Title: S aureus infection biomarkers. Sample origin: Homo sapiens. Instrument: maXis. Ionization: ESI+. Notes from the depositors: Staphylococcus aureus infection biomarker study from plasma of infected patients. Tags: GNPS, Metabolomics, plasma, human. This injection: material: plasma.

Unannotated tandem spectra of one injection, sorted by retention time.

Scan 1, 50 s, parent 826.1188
m/z, intensité
146.0602, 0.05
188.0711, 0.49
189.0737, 0.06
205.0980, 0.12
540.0071, 0.02
622.0286, 1.00
623.0332, 0.15
644.0175, 0.03

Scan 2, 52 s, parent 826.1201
m/z, intensité
146.0613, 0.02
159.0928, 0.02
188.0709, 0.42
189.0725, 0.04
205.0978, 0.11
540.0058, 0.03
622.0286, 1.00
623.0312, 0.13

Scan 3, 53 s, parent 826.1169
m/z, intensité
146.0610, 0.03
188.0706, 0.36
189.0735, 0.04
205.0988, 0.10
540.0080, 0.03
622.0289, 1.00
623.0321, 0.12

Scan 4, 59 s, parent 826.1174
m/z, intensité
132.0827, 0.03
146.0632, 0.04
188.0715, 0.37
189.0664, 0.04
203.0529, 0.03
205.1004, 0.07
209.0852, 0.03
272.9774, 0.02
621.9432, 0.06
622.0289, 1.00
623.0333, 0.14
644.0118, 0.05

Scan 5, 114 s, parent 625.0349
m/z, intensité
331.9552, 0.03
393.9715, 0.05
413.9764, 0.03
415.9727, 0.03
455.9861, 0.03
475.9951, 0.04
477.9877, 0.07
540.0063, 0.17
541.0080, 0.04
558.0200, 0.05
622.0292, 1.00
623.0320, 0.35

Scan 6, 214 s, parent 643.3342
m/z, intensité
103.0582, 0.02
193.0718, 0.02
245.0833, 0.02
602.0299, 0.03
625.3234, 0.04
643.3333, 1.00

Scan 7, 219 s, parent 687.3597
m/z, intensité
148.0516, 0.05
149.0456, 0.06
192.0734, 0.07
253.1422, 0.05
434.0600, 0.06
622.0372, 0.13
646.4395, 0.06
687.3578, 1.00

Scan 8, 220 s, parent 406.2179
m/z, intensité
149.0167, 0.37
207.0546, 0.66
211.9884, 0.36
220.8672, 0.37
251.0802, 0.41
252.0202, 0.41
321.1271, 0.51
381.6935, 0.44
406.2160, 1.00

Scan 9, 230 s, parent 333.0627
m/z, intensité
198.0794, 0.12
212.0949, 0.10
213.1019, 0.26
225.0640, 0.08
226.0726, 0.42
227.0806, 0.12
227.1177, 0.13
229.0964, 0.15
240.0904, 0.22
241.0978, 1.00
242.0986, 0.23
255.1117, 0.26
256.1111, 0.06
283.1087, 0.23

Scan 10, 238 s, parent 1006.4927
m/z, intensité
110.0711, 0.12
155.0820, 0.14
263.1387, 1.00
367.2336, 0.40
395.2250, 0.41
400.2009, 0.23
409.2051, 0.13
464.2103, 0.26
563.2781, 0.20
792.3408, 0.14
808.8857, 0.14
809.3867, 0.18
809.8740, 0.12
1006.4928, 0.76

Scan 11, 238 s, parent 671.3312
m/z, intensité
110.0715, 0.37
127.0858, 0.17
155.0813, 0.52
197.1277, 0.15
213.0896, 0.11
225.1200, 0.21
263.1386, 1.00
264.1402, 0.13
273.1409, 0.11
310.1390, 0.16
312.1568, 0.11
400.1986, 0.10
492.2300, 0.23
655.2813, 0.12

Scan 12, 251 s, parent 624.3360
m/z, intensité
331.9554, 0.02
393.9704, 0.04
413.9775, 0.02
415.9736, 0.02
455.9876, 0.04
475.9933, 0.04
477.9891, 0.06
540.0065, 0.16
541.0062, 0.02
558.0178, 0.05
622.0282, 1.00

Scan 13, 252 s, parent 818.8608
m/z, intensité
159.0915, 1.00
160.0964, 0.12
187.0873, 0.43
188.0725, 0.14
209.0954, 0.09
242.0783, 0.07
311.2117, 0.88
312.2164, 0.27
313.1151, 0.12
329.2205, 0.28
330.2216, 0.11
339.2049, 0.39
340.2094, 0.07
357.2210, 0.19

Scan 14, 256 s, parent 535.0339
m/z, intensité
142.0669, 0.06
188.0733, 0.37
201.9634, 0.08
278.9890, 0.09
293.9588, 0.09
301.9803, 0.07
302.9881, 1.00
303.9927, 0.18
304.9837, 0.05
319.9901, 0.14
347.9698, 0.06
348.9775, 0.54
349.9781, 0.12
535.0312, 0.11

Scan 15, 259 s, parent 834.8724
m/z, intensité
136.0755, 0.27
146.0625, 0.15
159.0927, 0.66
187.0871, 0.15
188.0691, 0.16
206.0815, 0.26
223.1082, 1.00
311.2128, 0.60
312.2111, 0.17
329.2260, 0.24
330.2217, 0.12
339.2046, 0.39
340.2085, 0.17
357.2188, 0.24

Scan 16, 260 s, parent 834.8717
m/z, intensité
136.0760, 0.27
159.0909, 0.63
160.0932, 0.17
174.0543, 0.15
187.0880, 0.22
206.0829, 0.32
223.1075, 1.00
224.1132, 0.19
311.2099, 0.90
312.2149, 0.29
329.2216, 0.29
339.2042, 0.69
340.2082, 0.15
348.1594, 0.21

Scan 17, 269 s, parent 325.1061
m/z, intensité
117.0685, 0.15
121.0298, 0.15
145.0675, 0.12
163.0385, 0.19
169.0630, 0.12
173.0257, 0.08
187.0387, 0.08
191.0334, 0.30
223.0830, 0.11
251.0385, 0.09
251.0703, 1.00
252.0744, 0.18
265.0820, 0.20
289.0821, 0.09

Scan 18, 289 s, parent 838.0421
m/z, intensité
185.1653, 0.11
187.1433, 0.39
215.1416, 0.47
217.1335, 0.12
233.1630, 0.08
245.1254, 0.12
257.1245, 0.11
272.1739, 0.08
277.1155, 0.10
328.2267, 0.14
343.2111, 1.00
344.2102, 0.19
358.2102, 0.08
376.1870, 0.12

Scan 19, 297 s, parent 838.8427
m/z, intensité
120.0445, 0.15
146.0581, 0.11
159.0921, 1.00
160.0956, 0.14
163.0863, 0.23
187.0900, 0.13
187.1439, 0.43
215.1384, 0.21
254.1565, 0.12
313.2274, 0.32
328.2239, 0.16
341.2216, 0.17
343.2100, 0.85
838.8426, 0.53

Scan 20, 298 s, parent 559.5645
m/z, intensité
120.0431, 0.12
130.0625, 0.07
146.0622, 0.14
159.0905, 1.00
160.0940, 0.16
170.0641, 0.12
174.0536, 0.09
187.0891, 0.09
188.0663, 0.06
192.0662, 0.17
313.2287, 0.20
314.2388, 0.08
341.2231, 0.06
397.0614, 0.08

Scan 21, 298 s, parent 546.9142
m/z, intensité
130.0660, 0.09
132.0829, 0.09
146.0612, 0.11
150.0524, 0.09
159.0924, 1.00
160.0916, 0.15
170.0569, 0.12
184.0710, 0.10
187.0833, 0.12
188.0671, 0.08
192.0715, 0.10
313.2227, 0.10
544.2712, 0.20
545.2672, 0.11

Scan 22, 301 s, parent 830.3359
m/z, intensité
120.0445, 0.05
130.0704, 0.05
132.0786, 0.06
159.0915, 1.00
160.0754, 0.07
160.0960, 0.07
163.0875, 0.08
187.0864, 0.15
192.0637, 0.07
209.0883, 0.10
313.2262, 0.31
314.2343, 0.05
341.2224, 0.18
830.3421, 0.30

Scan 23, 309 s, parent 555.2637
m/z, intensité
115.0855, 0.08
132.0779, 0.09
159.0924, 1.00
160.0991, 0.14
163.0845, 0.08
169.0694, 0.07
170.0596, 0.09
174.0558, 0.08
187.0890, 0.19
188.0721, 0.13
203.1029, 0.09
217.0878, 0.07
313.2239, 0.15
314.1036, 0.07

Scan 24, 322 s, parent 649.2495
m/z, intensité
129.1027, 0.06
159.0949, 0.07
205.0975, 0.07
212.0522, 0.06
251.0826, 0.05
271.1098, 0.09
292.1543, 0.05
299.1397, 1.00
300.1411, 0.32
301.1414, 0.09
326.1307, 0.09
327.1392, 0.08
428.1627, 0.05
472.2941, 0.06

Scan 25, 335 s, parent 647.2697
m/z, intensité
120.0821, 0.09
129.1066, 0.09
190.0877, 0.09
205.0998, 0.08
255.1143, 0.14
271.1127, 0.08
299.0956, 0.11
299.1393, 1.00
300.1459, 0.20
301.1265, 0.14
312.1315, 0.08
441.1604, 0.14
443.1710, 0.07
647.2697, 0.19

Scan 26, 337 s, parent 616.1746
m/z, intensité
234.9950, 0.03
325.1587, 0.03
373.9573, 0.03
386.9666, 0.03
498.1471, 0.04
540.0098, 0.05
555.1937, 0.03
556.1688, 0.05
557.1652, 0.60
558.1653, 0.26
559.1555, 0.03
614.1855, 0.09
616.1763, 1.00

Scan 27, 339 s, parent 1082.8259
m/z, intensité
120.0804, 0.41
129.1007, 0.17
136.0753, 0.50
137.0801, 0.17
147.0779, 0.16
169.0937, 0.15
201.1239, 0.19
248.1251, 0.14
270.1467, 0.26
288.1575, 1.00
311.1388, 0.13
398.1980, 0.14
416.2147, 0.36
440.2171, 0.25

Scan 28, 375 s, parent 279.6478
m/z, intensité
86.0985, 0.17
104.1068, 0.22
124.9992, 0.45
136.9277, 0.12
154.9430, 0.16
165.0051, 0.11
172.9515, 0.13
181.0249, 0.14
184.0723, 1.00
190.9628, 0.53
198.9686, 0.16
216.9791, 0.57
228.9812, 0.10
240.0982, 0.19

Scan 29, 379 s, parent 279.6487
m/z, intensité
104.1088, 0.31
112.9932, 0.15
125.0009, 0.23
131.0014, 0.15
136.9312, 0.16
149.0121, 0.10
154.9400, 0.16
162.9480, 0.10
172.9531, 0.20
184.0727, 1.00
190.9639, 0.43
198.9702, 0.21
216.9796, 0.45
228.9799, 0.19

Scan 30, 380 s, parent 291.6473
m/z, intensité
104.1069, 0.53
112.9922, 0.21
125.0002, 0.18
131.0002, 0.11
149.0137, 0.16
154.9415, 0.12
162.9497, 0.15
172.9521, 0.19
180.9581, 0.12
184.0739, 1.00
190.9640, 0.45
198.9680, 0.30
216.9784, 0.60
228.9771, 0.26

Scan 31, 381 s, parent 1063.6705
m/z, intensité
104.1071, 0.21
184.0734, 0.45
185.0766, 0.03
502.3293, 0.06
520.3395, 1.00
521.3430, 0.27
522.3469, 0.04
526.3292, 0.04
542.3223, 0.05
544.3398, 0.97
545.3431, 0.27
546.3461, 0.05
1063.6704, 0.21

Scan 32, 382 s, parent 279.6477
m/z, intensité
104.1072, 0.59
112.9897, 0.17
125.0003, 0.16
131.0013, 0.11
136.9297, 0.20
139.0309, 0.13
154.9413, 0.19
172.9533, 0.20
180.9559, 0.15
184.0734, 1.00
190.9630, 0.50
198.9718, 0.29
216.9767, 0.51
228.9789, 0.29

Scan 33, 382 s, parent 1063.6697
m/z, intensité
104.1075, 0.37
184.0733, 0.63
258.1097, 0.05
483.2471, 0.17
502.3211, 0.05
520.3406, 0.96
521.3427, 0.33
526.3289, 0.06
542.3193, 0.23
543.3228, 0.09
544.3396, 1.00
545.3451, 0.31
546.3501, 0.04
1063.6691, 0.10

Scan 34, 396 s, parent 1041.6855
m/z, intensité
104.1071, 0.25
184.0732, 0.52
459.2495, 0.05
478.3284, 0.05
496.3395, 1.00
497.3431, 0.24
498.3443, 0.04
518.3227, 0.08
519.3240, 0.04
528.3459, 0.06
546.3550, 0.92
547.3578, 0.27
548.3643, 0.05
1041.6835, 0.12

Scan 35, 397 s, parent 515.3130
m/z, intensité
86.0910, 0.03
104.1068, 0.49
140.0629, 0.04
141.0693, 0.03
146.9829, 0.27
162.9453, 0.04
184.0723, 0.12
216.9772, 0.07
257.2618, 0.03
313.2721, 0.38
314.2783, 0.05
415.2125, 0.03
459.2472, 1.00
460.2572, 0.13

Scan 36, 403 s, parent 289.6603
m/z, intensité
104.1085, 0.15
124.9999, 0.18
184.0728, 0.57
188.9256, 0.22
196.9310, 0.18
206.9348, 0.16
214.9396, 1.00
231.9347, 0.16
237.9913, 0.31
240.0959, 0.13
256.0031, 0.48
258.0044, 0.13
272.9903, 0.22
274.0093, 0.22

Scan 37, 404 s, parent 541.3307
m/z, intensité
104.1074, 0.56
105.1100, 0.04
146.9818, 0.18
184.0749, 0.16
216.9782, 0.06
240.1030, 0.05
339.2171, 0.05
339.2892, 0.24
475.2133, 0.09
485.2635, 1.00
486.2686, 0.08
504.2767, 0.04
504.3443, 0.13
505.3481, 0.03

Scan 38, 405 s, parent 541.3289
m/z, intensité
86.0959, 0.03
104.1070, 0.58
146.9812, 0.26
184.0741, 0.20
216.9776, 0.06
240.1009, 0.05
339.2220, 0.04
339.2899, 0.29
340.2900, 0.04
475.2120, 0.04
485.2641, 1.00
486.2698, 0.07
504.2750, 0.05
504.3417, 0.12

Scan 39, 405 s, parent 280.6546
m/z, intensité
104.1060, 0.59
112.9887, 0.19
125.0018, 0.21
136.9298, 0.15
149.0181, 0.35
154.9422, 0.18
162.9464, 0.13
167.0228, 0.12
172.9491, 0.12
184.0733, 1.00
190.9626, 0.53
198.9674, 0.24
216.9789, 0.62
228.9792, 0.22

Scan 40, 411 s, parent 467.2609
m/z, intensité
86.0942, 0.05
91.0443, 0.06
95.0852, 0.06
98.9849, 0.10
137.0580, 0.06
155.0129, 0.05
202.1071, 0.05
292.3073, 0.25
293.3018, 0.18
310.3105, 0.11
390.2764, 0.06
411.1878, 0.05
465.2552, 0.15
467.2625, 1.00

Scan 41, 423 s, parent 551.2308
m/z, intensité
184.0751, 0.28
234.0827, 0.04
337.2081, 0.06
393.1012, 0.05
416.1226, 0.10
419.2661, 0.05
420.1944, 0.28
421.1977, 0.08
478.3269, 0.08
508.1813, 0.26
509.1886, 0.07
533.2132, 0.14
535.2297, 0.08
551.2325, 1.00

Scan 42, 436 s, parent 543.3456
m/z, intensité
86.0970, 0.05
104.1067, 0.65
146.9826, 0.20
184.0723, 0.17
240.1014, 0.05
299.0603, 0.26
300.0652, 0.05
341.3065, 0.27
366.1934, 0.05
408.2341, 0.15
434.2141, 0.08
487.2796, 1.00
488.2827, 0.06
506.3579, 0.09

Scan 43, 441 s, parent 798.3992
m/z, intensité
89.0628, 0.02
101.0564, 0.03
133.0870, 0.03
147.0493, 0.02
177.1111, 0.03
184.0730, 1.00
185.0751, 0.07
186.0797, 0.02
281.0592, 0.03
299.0591, 0.38
300.0603, 0.12
301.0576, 0.05

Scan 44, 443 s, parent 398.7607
m/z, intensité
125.0003, 0.08
163.0146, 0.26
165.0025, 0.08
181.0267, 0.12
184.0704, 0.11
216.9877, 0.09
311.2954, 0.44
319.1952, 0.20
320.1980, 0.08
331.2127, 0.16
337.2032, 1.00
338.2070, 0.21
339.2196, 0.22
355.2174, 0.09

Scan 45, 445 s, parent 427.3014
m/z, intensité
124.9889, 0.08
181.0276, 0.07
184.0731, 0.13
195.9939, 0.05
216.9835, 0.07
337.2050, 0.15
343.1968, 0.10
357.2309, 0.05
427.3043, 1.00

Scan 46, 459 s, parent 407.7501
m/z, intensité
95.0854, 0.12
124.9982, 0.26
130.9991, 0.15
142.9992, 0.11
149.0095, 0.10
157.0147, 0.09
163.0153, 0.30
174.9899, 0.15
181.0256, 0.11
184.0738, 1.00
189.0076, 0.09
215.0253, 0.09
334.1696, 0.13
335.1711, 0.20

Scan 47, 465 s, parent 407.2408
m/z, intensité
95.0865, 0.09
159.0100, 0.08
163.0112, 0.11
174.9931, 0.07
184.0739, 0.37
189.0039, 0.07
201.0157, 0.07
203.0085, 0.07
279.1073, 0.06
336.1785, 0.07
351.1671, 0.09
351.1899, 0.09
354.1779, 0.06
407.2381, 1.00

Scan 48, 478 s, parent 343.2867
m/z, intensité
98.9818, 0.11
104.1101, 0.09
120.9787, 0.05
125.0004, 0.28
141.0932, 0.04
184.0724, 1.00
185.0755, 0.04
212.1377, 0.04
264.2660, 0.49
265.2716, 0.08
341.2513, 0.04

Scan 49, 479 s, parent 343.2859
m/z, intensité
95.0860, 0.03
124.9993, 0.21
142.9802, 0.04
177.0005, 0.03
184.0749, 1.00
264.2670, 0.52
265.2740, 0.06

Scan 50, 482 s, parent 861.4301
m/z, intensité
145.0697, 0.04
147.0448, 0.08
165.0560, 0.05
177.1142, 0.04
184.0732, 0.64
185.0812, 0.04
191.0765, 0.07
262.0555, 0.04
268.0023, 0.04
283.9972, 0.15
502.3360, 0.03
575.5087, 0.06
603.5349, 0.03
861.4302, 1.00

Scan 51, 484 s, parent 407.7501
m/z, intensité
125.0010, 0.23
157.0166, 0.23
163.0155, 0.45
170.9961, 0.15
174.9885, 0.21
184.0731, 1.00
186.9870, 0.14
189.0049, 0.31
191.0011, 0.17
199.0040, 0.16
203.0211, 0.19
239.0566, 0.17
334.1708, 0.21
335.1668, 0.22

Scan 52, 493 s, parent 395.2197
m/z, intensité
116.9743, 0.22
131.0014, 0.24
148.9635, 0.20
170.9955, 0.19
172.9943, 0.20
173.0111, 0.34
174.9907, 1.00
176.9858, 0.34
177.0048, 0.34
181.0535, 0.19
185.0112, 0.25
189.0061, 0.82
191.0017, 0.33
203.0234, 0.22

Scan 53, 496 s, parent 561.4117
m/z, intensité
86.0998, 0.06
184.0726, 0.05
255.0237, 0.03
281.1671, 0.05
283.1878, 0.03
337.1834, 0.03
337.2361, 0.07
339.2407, 0.05
359.1400, 0.03
507.3678, 0.03
543.4030, 0.04
559.1249, 0.04
559.4143, 0.05
561.4153, 1.00

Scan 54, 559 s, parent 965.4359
m/z, intensité
133.0845, 0.08
146.0716, 0.05
147.0476, 0.23
177.1220, 0.03
184.0712, 0.10
189.0928, 0.04
191.0732, 0.06
193.0690, 0.05
195.0536, 0.03
283.1677, 0.03
283.1849, 0.04
393.2011, 0.03
569.3268, 0.04
965.4422, 1.00

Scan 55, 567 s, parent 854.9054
m/z, intensité
133.0859, 0.06
145.0685, 0.05
147.0456, 0.15
184.0732, 1.00
185.0782, 0.06
233.1178, 0.04
235.1028, 0.04
239.1011, 0.05
283.1792, 0.04
284.0009, 0.05
305.9785, 0.09
375.2038, 0.04
673.5153, 0.05
854.9023, 0.08

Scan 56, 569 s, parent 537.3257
m/z, intensité
253.0425, 0.94
254.0460, 0.11
282.2782, 0.49
283.2776, 0.19
299.3041, 0.07
307.1121, 0.09
309.1042, 0.95
310.1049, 0.12
363.1764, 0.07
365.1660, 1.00
366.1713, 0.27
383.1831, 0.08
421.2294, 0.09
499.2747, 0.17

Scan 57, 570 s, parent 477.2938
m/z, intensité
91.0546, 0.04
105.0640, 0.06
177.0121, 0.05
251.0477, 0.06
253.0409, 1.00
254.0467, 0.21
271.0457, 0.08
309.1037, 0.39
310.1036, 0.10
363.1731, 0.05
365.1695, 0.17
366.1741, 0.08

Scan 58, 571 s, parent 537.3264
m/z, intensité
147.1134, 0.10
253.0421, 0.64
282.2792, 0.98
283.2588, 0.10
299.0639, 0.09
299.3082, 0.12
300.3054, 0.10
309.1046, 1.00
310.1115, 0.22
365.1681, 0.67
366.1680, 0.17
383.1798, 0.12
421.2306, 0.13
499.2745, 0.16

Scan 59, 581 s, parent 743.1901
m/z, intensité
149.0448, 0.12
167.0559, 0.39
184.0735, 1.00
225.0430, 0.25
239.0958, 0.26
281.0506, 0.10
299.0618, 0.70
300.0617, 0.22
301.0576, 0.14
344.9761, 0.15
359.0268, 0.35
360.0282, 0.13
361.0266, 0.11
415.0369, 0.14

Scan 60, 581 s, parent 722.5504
m/z, intensité
135.1115, 0.04
184.0345, 0.03
184.0729, 1.00
185.0772, 0.16
186.0766, 0.03
203.1330, 0.03
245.1269, 0.03
299.0743, 0.05
300.0598, 0.03
337.2763, 0.03
495.2669, 0.03
578.5153, 0.03
666.4800, 0.03
722.5588, 0.39
